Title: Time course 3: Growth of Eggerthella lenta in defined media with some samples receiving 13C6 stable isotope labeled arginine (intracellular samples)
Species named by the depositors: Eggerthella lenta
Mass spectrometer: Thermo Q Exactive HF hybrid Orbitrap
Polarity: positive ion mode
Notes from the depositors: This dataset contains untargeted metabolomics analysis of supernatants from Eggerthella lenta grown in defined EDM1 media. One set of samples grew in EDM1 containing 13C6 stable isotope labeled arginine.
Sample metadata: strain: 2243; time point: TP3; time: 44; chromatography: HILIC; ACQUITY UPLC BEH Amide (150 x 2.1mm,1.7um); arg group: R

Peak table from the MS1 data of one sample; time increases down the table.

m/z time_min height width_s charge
365.1060 8.88 1.7e6 4 1
115.0870 8.89 9.6e5 4 -
214.1018 8.90 1.1e6 29 -
116.0710 8.92 1.6e6 3 -
77.0390 8.92 7.1e5 4 -
158.0273 9.03 7.3e6 39 -
77.0389 9.03 7.7e5 7 1
214.0851 9.07 2.4e6 10 -
100.0759 9.09 2.0e6 2 -
100.0760 9.11 1.8e6 4 -
352.0637 9.14 1.3e6 3 1
118.0653 9.16 3.1e6 3 -
72.0810 9.17 8.3e5 5 -
100.0758 9.18 2.2e6 17 -
77.0389 9.18 7.2e5 4 -
158.0272 9.18 7.0e6 10 -
72.0809 9.18 9.4e5 10 -
214.0994 9.25 1.1e6 29 1
98.9843 9.26 1.1e6 7 -
158.0272 9.38 6.9e6 9 -
72.0809 9.38 8.2e5 16 -
77.0389 9.38 7.8e5 8 1
116.0708 9.39 2.1e6 10 -
156.0770 9.40 3.9e7 2 1
110.0714 9.40 3.6e6 2 1
181.1392 9.43 2.6e6 5 -
175.1190 9.44 9.1e8 4 1
349.2311 9.44 2.4e7 4 1
176.1165 9.44 1.3e7 4 1
116.0708 9.44 5.0e6 5 -
158.0927 9.44 3.3e6 4 1
70.0655 9.44 1.5e6 3 1
523.3430 9.44 1.3e6 3 1
115.0867 9.44 1.3e6 4 -
214.1018 9.44 1.1e6 40 -
157.1088 9.44 7.4e5 3 -
147.1130 9.52 2.3e7 2 1
130.0865 9.52 6.8e6 2 1
84.0809 9.52 1.8e6 2 1
100.0761 9.54 1.9e6 3 -
175.1121 9.54 1.3e6 2 -
158.0273 9.56 6.9e6 14 -
77.0390 9.56 7.4e5 6 -
138.1142 9.56 1.4e6 4 -
121.0875 9.56 9.0e5 3 -
116.0707 9.57 1.4e8 4 1
115.0868 9.57 4.2e7 4 1
70.0653 9.57 6.8e6 2 1
100.0758 9.57 2.1e6 3 -
133.1033 9.57 1.3e6 4 -
134.0945 9.57 1.2e6 5 1
97.0762 9.57 1.0e6 4 1
133.0922 9.57 9.3e5 5 -
265.1875 9.58 1.8e6 3 1
133.0912 9.58 1.4e6 3 -
133.1020 9.58 1.2e6 3 -
134.1007 9.62 5.5e6 3 -
117.0743 9.62 3.3e6 4 -
72.0809 9.62 9.3e5 5 -
77.0390 9.62 7.5e5 4 -
214.1012 9.74 1.1e6 8 -
72.0809 9.75 9.0e5 10 -
77.0389 9.77 8.0e5 5 -
158.0272 9.84 7.6e6 5 -
141.0006 9.85 3.2e6 111 -
77.0389 9.85 8.1e5 4 1
158.0272 9.87 7.4e6 9 -
214.0851 9.87 2.8e6 11 -
115.0868 9.89 1.6e6 4 -
175.1192 9.90 1.8e7 4 1
156.0771 9.90 1.8e6 4 1
241.0314 9.91 1.5e7 3 1
77.0389 9.92 8.2e5 5 -
77.0389 10.09 8.1e5 8 -
115.0868 10.16 9.7e5 22 -
158.0272 10.17 7.8e6 13 -
77.0389 10.17 8.3e5 4 1
77.0389 10.25 8.3e5 6 1
158.0272 10.26 7.4e6 8 -
214.0851 10.30 2.9e6 6 -
72.0809 10.30 9.2e5 16 -
77.0389 10.32 7.9e5 9 -
158.0272 10.47 7.9e6 16 -
116.0708 10.47 1.5e6 14 -
100.0759 10.48 2.2e6 3 -
115.0868 10.48 7.8e5 4 -
72.0810 10.49 7.3e5 4 -
125.9864 10.50 1.3e6 9 1
84.9598 10.53 1.0e6 12 -
72.0809 10.53 9.2e5 4 -
77.0389 10.53 8.3e5 5 -
214.0851 10.55 2.9e6 6 -
115.0867 10.60 7.8e5 5 -
125.9864 10.62 1.4e6 7 -
84.9598 10.62 1.0e6 5 -
77.0389 10.62 8.1e5 3 -
116.0708 10.66 1.5e6 7 -
72.0809 10.66 9.2e5 9 -
115.0868 10.66 8.9e5 5 -
84.9598 10.69 1.1e6 2 -
